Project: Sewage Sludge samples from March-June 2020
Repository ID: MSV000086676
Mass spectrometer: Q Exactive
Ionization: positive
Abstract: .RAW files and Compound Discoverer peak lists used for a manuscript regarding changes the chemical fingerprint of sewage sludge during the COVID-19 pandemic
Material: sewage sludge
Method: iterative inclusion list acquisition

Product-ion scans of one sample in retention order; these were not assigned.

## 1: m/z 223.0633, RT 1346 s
<peaks>
• 92.0118 ... 515
• 122.1442 ... 343
• 170.2225 ... 390
• 223.0632 ... 999
</peaks>

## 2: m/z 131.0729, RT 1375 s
<peaks>
• 71.9301 ... 48
• 72.9379 ... 20
• 80.9317 ... 20
• 87.0043 ... 27
• 89.9403 ... 22
• 97.0088 ... 30
• 107.9506 ... 43
• 121.9580 ... 25
• 125.9609 ... 128
• 131.0729 ... 999
</peaks>

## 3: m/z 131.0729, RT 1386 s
<peaks>
• 71.9300 ... 110
• 72.9380 ... 70
• 80.9320 ... 53
• 87.0045 ... 197
• 88.0048 ... 101
• 97.0099 ... 240
• 107.9509 ... 127
• 121.9579 ... 50
• 125.9609 ... 322
• 131.0729 ... 999
</peaks>

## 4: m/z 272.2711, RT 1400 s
<peaks>
• 57.0707 ... 25
• 72.0815 ... 29
• 95.0858 ... 21
• 184.1777 ... 33
• 240.2316 ... 91
• 241.2350 ... 999
• 255.2506 ... 124
</peaks>

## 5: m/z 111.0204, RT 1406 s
<peaks>
• 55.0551 ... 32
• 69.0705 ... 33
• 69.9344 ... 38
• 78.9950 ... 140
• 88.0047 ... 589
• 97.0099 ... 999
• 101.0254 ... 40
• 106.0044 ... 44
• 106.0149 ... 165
• 111.0207 ... 181
</peaks>

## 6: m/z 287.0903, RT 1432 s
<peaks>
• 57.0709 ... 24
• 153.0178 ... 70
• 161.0591 ... 56
• 241.2349 ... 269
• 242.2378 ... 999
• 287.0898 ... 68
</peaks>

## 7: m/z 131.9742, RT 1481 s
<peaks>
• 62.9298 ... 284
• 86.0971 ... 802
• 88.0047 ... 125
• 90.9038 ... 999
• 97.0092 ... 126
• 99.0036 ... 257
• 100.0248 ... 176
• 121.9663 ... 520
• 122.0191 ... 408
• 126.9247 ... 136
</peaks>

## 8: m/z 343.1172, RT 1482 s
<peaks>
• 240.2317 ... 999
• 240.2544 ... 71
• 313.0707 ... 147
• 343.1174 ... 303
</peaks>

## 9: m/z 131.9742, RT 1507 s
<peaks>
• 62.9299 ... 274
• 86.0970 ... 515
• 90.9037 ... 999
• 97.0095 ... 164
• 99.0034 ... 155
• 108.9142 ... 102
• 118.0354 ... 114
• 121.9665 ... 331
• 122.0189 ... 298
• 126.9245 ... 139
</peaks>

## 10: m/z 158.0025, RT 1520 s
<peaks>
• 54.9128 ... 46
• 57.0707 ... 161
• 75.9090 ... 50
• 97.0080 ... 363
• 102.0916 ... 319
• 106.9922 ... 125
• 114.8454 ... 47
• 125.0026 ... 999
</peaks>

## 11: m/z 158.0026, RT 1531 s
<peaks>
• 57.0708 ... 127
• 78.9974 ... 49
• 92.0094 ... 62
• 92.0147 ... 70
• 97.0081 ... 327
• 102.0851 ... 70
• 102.0915 ... 397
• 106.9923 ... 156
• 108.0254 ... 60
• 125.0025 ... 999
</peaks>

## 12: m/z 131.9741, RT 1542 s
<peaks>
• 62.9298 ... 219
• 86.0969 ... 601
• 90.9037 ... 999
• 97.0095 ... 158
• 99.0036 ... 241
• 100.0246 ... 119
• 108.9141 ... 188
• 121.9662 ... 356
• 122.0193 ... 409
• 126.9244 ... 154
</peaks>

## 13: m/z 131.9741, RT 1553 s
<peaks>
• 62.9299 ... 384
• 86.0969 ... 636
• 90.9038 ... 999
• 97.0096 ... 166
• 99.0041 ... 162
• 100.0246 ... 244
• 108.9139 ... 174
• 121.9659 ... 437
• 122.0190 ... 420
• 126.9247 ... 158
</peaks>

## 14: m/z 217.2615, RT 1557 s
<peaks>
• 54.8967 ... 54
• 73.0616 ... 64
• 80.0359 ... 72
• 92.0135 ... 91
• 94.9712 ... 69
• 170.1646 ... 79
• 199.0135 ... 133
• 217.2630 ... 999
</peaks>

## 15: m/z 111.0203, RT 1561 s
<peaks>
• 78.9949 ... 42
• 78.9997 ... 24
• 88.0047 ... 564
• 97.0099 ... 999
• 106.0150 ... 175
• 111.0206 ... 54
</peaks>

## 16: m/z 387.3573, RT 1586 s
<peaks>
• 115.0868 ... 126
• 142.8569 ... 55
• 143.0280 ... 58
• 245.9245 ... 70
• 268.2627 ... 999
• 387.3569 ... 192
</peaks>

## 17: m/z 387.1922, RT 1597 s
<peaks>
• 57.0707 ... 42
• 70.0658 ... 123
• 115.0866 ... 277
• 116.0704 ... 50
• 175.0155 ... 123
• 268.2627 ... 999
• 275.0669 ... 30
• 331.1294 ... 124
• 369.3115 ... 44
• 387.1912 ... 34
</peaks>

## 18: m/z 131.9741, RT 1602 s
<peaks>
• 62.9298 ... 249
• 86.0969 ... 577
• 90.9036 ... 999
• 97.0090 ... 141
• 99.0036 ... 170
• 108.9141 ... 176
• 118.0352 ... 136
• 121.9661 ... 335
• 122.0193 ... 389
• 126.9240 ... 133
</peaks>

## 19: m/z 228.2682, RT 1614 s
<peaks>
• 57.0707 ... 51
• 60.0816 ... 102
• 228.2680 ... 999
</peaks>

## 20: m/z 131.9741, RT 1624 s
<peaks>
• 62.9300 ... 323
• 86.0970 ... 471
• 90.9037 ... 999
• 99.0037 ... 228
• 100.0246 ... 206
• 108.9140 ... 154
• 118.0346 ... 119
• 121.9661 ... 337
• 122.0195 ... 355
• 126.9244 ... 177
</peaks>

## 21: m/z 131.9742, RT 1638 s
<peaks>
• 62.9298 ... 378
• 86.0970 ... 693
• 90.9036 ... 999
• 97.0093 ... 207
• 99.0036 ... 212
• 100.0245 ... 165
• 108.9142 ... 156
• 121.9661 ... 391
• 122.0191 ... 398
• 126.9242 ... 204
</peaks>

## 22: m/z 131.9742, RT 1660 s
<peaks>
• 62.9298 ... 280
• 86.0970 ... 560
• 90.9037 ... 999
• 97.0096 ... 159
• 99.0036 ... 170
• 100.0248 ... 179
• 108.9140 ... 152
• 121.9661 ... 355
• 122.0191 ... 290
• 126.9245 ... 155
</peaks>

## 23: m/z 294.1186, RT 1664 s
<peaks>
• 57.0707 ... 115
• 71.0863 ... 121
• 135.9884 ... 999
• 136.9723 ... 120
• 162.0348 ... 40
• 163.9828 ... 195
• 170.0873 ... 49
• 170.1552 ... 61
• 181.9936 ... 910
• 188.7701 ... 41
</peaks>

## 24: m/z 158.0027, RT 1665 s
<peaks>
• 57.0707 ... 138
• 97.0079 ... 286
• 102.0917 ... 444
• 106.9924 ... 146
• 125.0025 ... 999
</peaks>

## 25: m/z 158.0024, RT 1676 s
<peaks>
• 57.0707 ... 138
• 81.8889 ... 64
• 97.0079 ... 311
• 102.0918 ... 316
• 106.9920 ... 210
• 125.0025 ... 999
</peaks>

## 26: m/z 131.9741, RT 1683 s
<peaks>
• 62.9299 ... 307
• 86.0970 ... 534
• 90.9037 ... 999
• 99.0034 ... 113
• 100.0248 ... 146
• 108.9141 ... 193
• 118.0350 ... 141
• 121.9659 ... 470
• 122.0193 ... 363
• 126.9242 ... 288
</peaks>

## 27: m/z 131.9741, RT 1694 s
<peaks>
• 62.9298 ... 276
• 86.0970 ... 392
• 90.9037 ... 999
• 97.0098 ... 144
• 99.0035 ... 112
• 100.0247 ... 137
• 108.9141 ... 152
• 121.9662 ... 312
• 122.0191 ... 247
• 126.9243 ... 178
</peaks>

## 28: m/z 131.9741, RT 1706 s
<peaks>
• 62.9299 ... 340
• 86.0970 ... 471
• 90.9037 ... 999
• 97.0098 ... 200
• 99.0036 ... 157
• 100.0246 ... 165
• 108.9141 ... 201
• 121.9660 ... 343
• 122.0193 ... 225
• 126.9246 ... 199
</peaks>

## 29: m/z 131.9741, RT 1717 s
<peaks>
• 62.9298 ... 185
• 86.0969 ... 360
• 90.9037 ... 999
• 97.0098 ... 175
• 100.0247 ... 130
• 108.9140 ... 161
• 118.0352 ... 109
• 121.9660 ... 247
• 122.0193 ... 189
• 126.9245 ... 160
</peaks>

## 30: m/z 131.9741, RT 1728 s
<peaks>
• 62.9298 ... 377
• 86.0970 ... 372
• 90.9037 ... 999
• 97.0097 ... 239
• 98.0075 ... 131
• 100.0245 ... 206
• 108.9141 ... 177
• 121.9662 ... 350
• 122.0194 ... 147
• 126.9240 ... 187
</peaks>

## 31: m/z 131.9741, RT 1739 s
<peaks>
• 62.9299 ... 203
• 86.0970 ... 384
• 90.9037 ... 999
• 97.0095 ... 105
• 99.0036 ... 91
• 100.0246 ... 86
• 108.9138 ... 169
• 121.9664 ... 298
• 122.0193 ... 122
• 126.9244 ... 147
</peaks>

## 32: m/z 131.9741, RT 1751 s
<peaks>
• 62.9299 ... 314
• 86.0969 ... 400
• 88.0047 ... 154
• 90.9037 ... 999
• 97.0100 ... 202
• 100.0247 ... 125
• 108.9142 ... 162
• 121.9662 ... 357
• 122.0197 ... 230
• 126.9246 ... 180
</peaks>

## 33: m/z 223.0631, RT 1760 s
<peaks>
• 145.0643 ... 256
• 207.0336 ... 295
• 223.0631 ... 999
</peaks>

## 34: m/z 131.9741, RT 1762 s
<peaks>
• 62.9299 ... 264
• 86.0970 ... 354
• 88.0047 ... 93
• 90.9037 ... 999
• 97.0097 ... 136
• 100.0245 ... 104
• 108.9140 ... 160
• 121.9663 ... 279
• 122.0191 ... 139
• 126.9240 ... 158
</peaks>

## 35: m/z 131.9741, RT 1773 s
<peaks>
• 62.9299 ... 235
• 86.0969 ... 344
• 90.9037 ... 999
• 97.0098 ... 458
• 98.0076 ... 262
• 100.0247 ... 113
• 108.9140 ... 188
• 121.9661 ... 333
• 122.0193 ... 191
• 126.9242 ... 171
</peaks>

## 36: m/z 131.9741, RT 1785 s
<peaks>
• 62.9299 ... 161
• 86.0972 ... 205
• 90.9037 ... 999
• 97.0098 ... 86
• 98.0076 ... 73
• 100.0246 ... 67
• 108.9140 ... 117
• 121.9660 ... 197
• 122.0194 ... 62
• 126.9244 ... 198
</peaks>

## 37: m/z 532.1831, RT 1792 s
<peaks>
• 89.0602 ... 207
• 92.0122 ... 209
• 133.0863 ... 106
• 207.0534 ... 223
• 233.0701 ... 114
• 277.0959 ... 155
• 391.0343 ... 249
• 481.2606 ... 106
• 525.2854 ... 137
• 532.1816 ... 999
</peaks>

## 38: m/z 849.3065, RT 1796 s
<peaks>
• 87.0448 ... 102
• 89.0602 ... 999
• 133.0854 ... 516
• 177.1122 ... 171
• 391.0345 ... 862
• 435.0593 ... 323
• 479.0880 ... 279
• 615.5738 ... 67
• 680.5978 ... 81
• 849.3070 ... 72
</peaks>

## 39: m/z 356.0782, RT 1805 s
<peaks>
• 139.0513 ... 123
• 152.0594 ... 67
• 161.0645 ... 122
• 174.0726 ... 114
• 179.0334 ... 999
• 180.0368 ... 729
• 197.0443 ... 441
• 198.0474 ... 342
• 300.0938 ... 344
• 356.0784 ... 675
</peaks>

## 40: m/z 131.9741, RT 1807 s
<peaks>
• 62.9298 ... 272
• 86.0971 ... 278
• 88.0048 ... 161
• 90.9037 ... 999
• 97.0099 ... 262
• 98.0074 ... 117
• 100.0246 ... 107
• 108.9141 ... 132
• 121.9661 ... 251
• 126.9244 ... 171
</peaks>

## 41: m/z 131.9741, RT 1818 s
<peaks>
• 62.9298 ... 234
• 86.0969 ... 240
• 88.0048 ... 143
• 90.9037 ... 999
• 97.0098 ... 239
• 98.0074 ... 165
• 108.9140 ... 154
• 121.9664 ... 240
• 122.0192 ... 98
• 126.9241 ... 200
</peaks>

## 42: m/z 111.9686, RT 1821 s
<peaks>
• 70.9425 ... 519
• 88.0045 ... 131
• 88.9529 ... 504
• 89.0024 ... 631
• 97.0099 ... 57
• 98.0075 ... 999
• 106.9633 ... 268
• 107.0012 ... 56
• 107.0129 ... 179
• 111.9684 ... 83
</peaks>

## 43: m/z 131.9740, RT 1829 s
<peaks>
• 62.9298 ... 261
• 86.0970 ... 255
• 88.0048 ... 103
• 90.9037 ... 999
• 97.0097 ... 187
• 98.0075 ... 102
• 108.9139 ... 202
• 121.9660 ... 252
• 122.0194 ... 96
• 126.9242 ... 190
</peaks>

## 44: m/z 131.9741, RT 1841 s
<peaks>
• 62.9299 ... 209
• 86.0969 ... 270
• 88.0046 ... 179
• 90.9037 ... 999
• 97.0099 ... 350
• 98.0076 ... 187
• 108.9139 ... 165
• 121.9661 ... 296
• 122.0193 ... 91
• 126.9243 ... 168
</peaks>

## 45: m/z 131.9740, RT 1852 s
<peaks>
• 62.9299 ... 265
• 86.0970 ... 270
• 88.0047 ... 213
• 89.0024 ... 126
• 90.9037 ... 999
• 97.0099 ... 369
• 98.0075 ... 148
• 108.9140 ... 182
• 121.9660 ... 310
• 126.9241 ... 172
</peaks>

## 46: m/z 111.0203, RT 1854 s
<peaks>
• 55.0552 ... 27
• 69.0706 ... 26
• 78.9953 ... 69
• 78.9994 ... 28
• 87.0045 ... 84
• 88.0047 ... 637
• 97.0099 ... 999
• 106.0149 ... 157
• 111.0209 ... 135
</peaks>

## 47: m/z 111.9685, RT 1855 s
<peaks>
• 70.9425 ... 478
• 88.0045 ... 57
• 88.9528 ... 400
• 89.0024 ... 477
• 92.0102 ... 53
• 97.0098 ... 87
• 98.0077 ... 999
• 106.9634 ... 248
• 107.0129 ... 100
• 111.9685 ... 72
</peaks>

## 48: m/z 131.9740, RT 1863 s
<peaks>
• 62.9299 ... 275
• 86.0969 ... 265
• 88.0045 ... 183
• 89.0023 ... 112
• 90.9037 ... 999
• 97.0097 ... 380
• 98.0075 ... 210
• 108.9140 ... 185
• 121.9660 ... 395
• 126.9241 ... 156
</peaks>

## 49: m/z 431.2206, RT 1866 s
<peaks>
• 80.0054 ... 64
• 163.8421 ... 77
• 170.1554 ... 88
• 196.9124 ... 67
• 228.9090 ... 85
• 233.1722 ... 67
• 239.0697 ... 459
• 281.1159 ... 186
• 431.2194 ... 999
</peaks>

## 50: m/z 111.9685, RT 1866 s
<peaks>
• 70.9425 ... 489
• 82.9143 ... 33
• 88.0046 ... 83
• 88.9528 ... 480
• 89.0023 ... 648
• 92.0151 ... 36
• 97.0097 ... 51
• 98.0076 ... 999
• 106.9629 ... 260
• 107.0128 ... 184
</peaks>

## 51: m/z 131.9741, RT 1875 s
<peaks>
• 62.9299 ... 274
• 86.0969 ... 312
• 88.0047 ... 148
• 90.9037 ... 999
• 97.0099 ... 240
• 98.0078 ... 166
• 108.9140 ... 206
• 121.9662 ... 372
• 122.0192 ... 85
• 126.9242 ... 206
</peaks>

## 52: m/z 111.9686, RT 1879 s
<peaks>
• 70.9425 ... 554
• 88.9528 ... 545
• 89.0024 ... 610
• 97.0097 ... 88
• 98.0075 ... 999
• 106.0152 ... 60
• 106.9630 ... 314
• 107.0008 ... 67
• 107.0128 ... 179
• 111.9688 ... 107
</peaks>

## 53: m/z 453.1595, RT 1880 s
<peaks>
• 78.0135 ... 68
• 101.0074 ... 59
• 178.9998 ... 156
• 205.0147 ... 96
• 231.9686 ... 68
• 245.8378 ... 77
• 303.1628 ... 96
• 347.1877 ... 127
• 373.2023 ... 999
• 453.1639 ... 82
</peaks>

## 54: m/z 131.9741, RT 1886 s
<peaks>
• 62.9299 ... 249
• 86.0969 ... 273
• 88.0044 ... 190
• 89.0024 ... 108
• 90.9037 ... 999
• 97.0098 ... 371
• 98.0075 ... 146
• 108.9140 ... 209
• 121.9661 ... 322
• 126.9244 ... 208
</peaks>

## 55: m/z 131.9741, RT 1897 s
<peaks>
• 62.9298 ... 331
• 86.0969 ... 398
• 88.0046 ... 255
• 90.9036 ... 999
• 97.0099 ... 388
• 98.0076 ... 203
• 108.9139 ... 157
• 121.9660 ... 363
• 122.0192 ... 96
• 126.9240 ... 164
</peaks>

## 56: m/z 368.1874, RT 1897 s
<peaks>
• 90.9480 ... 88
• 305.1195 ... 169
• 307.1335 ... 457
• 309.1499 ... 679
• 325.1462 ... 184
• 327.1609 ... 999
• 345.1691 ... 154
</peaks>

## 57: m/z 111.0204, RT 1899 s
<peaks>
• 55.0552 ... 22
• 69.0705 ... 38
• 78.9948 ... 61
• 78.9994 ... 22
• 87.0045 ... 67
• 88.0047 ... 476
• 97.0098 ... 999
• 106.0149 ... 167
• 111.0209 ... 72
</peaks>

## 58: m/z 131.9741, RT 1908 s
<peaks>
• 62.9298 ... 264
• 86.0970 ... 301
• 88.0047 ... 236
• 90.9037 ... 999
• 97.0099 ... 478
• 98.0077 ... 231
• 106.0150 ... 92
• 108.9141 ... 202
• 121.9662 ... 345
• 126.9244 ... 151
</peaks>

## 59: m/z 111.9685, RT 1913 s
<peaks>
• 70.9425 ... 424
• 79.9975 ... 39
• 88.0046 ... 63
• 88.9528 ... 417
• 89.0023 ... 414
• 97.0100 ... 58
• 98.0075 ... 999
• 106.9633 ... 243
• 107.0128 ... 202
• 111.9685 ... 73
</peaks>

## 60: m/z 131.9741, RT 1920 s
<peaks>
• 62.9299 ... 357
• 86.0969 ... 306
• 88.0047 ... 369
• 89.0024 ... 98
• 90.9037 ... 999
• 97.0098 ... 502
• 98.0076 ... 245
• 108.9139 ... 179
• 121.9662 ... 410
• 126.9243 ... 189
</peaks>
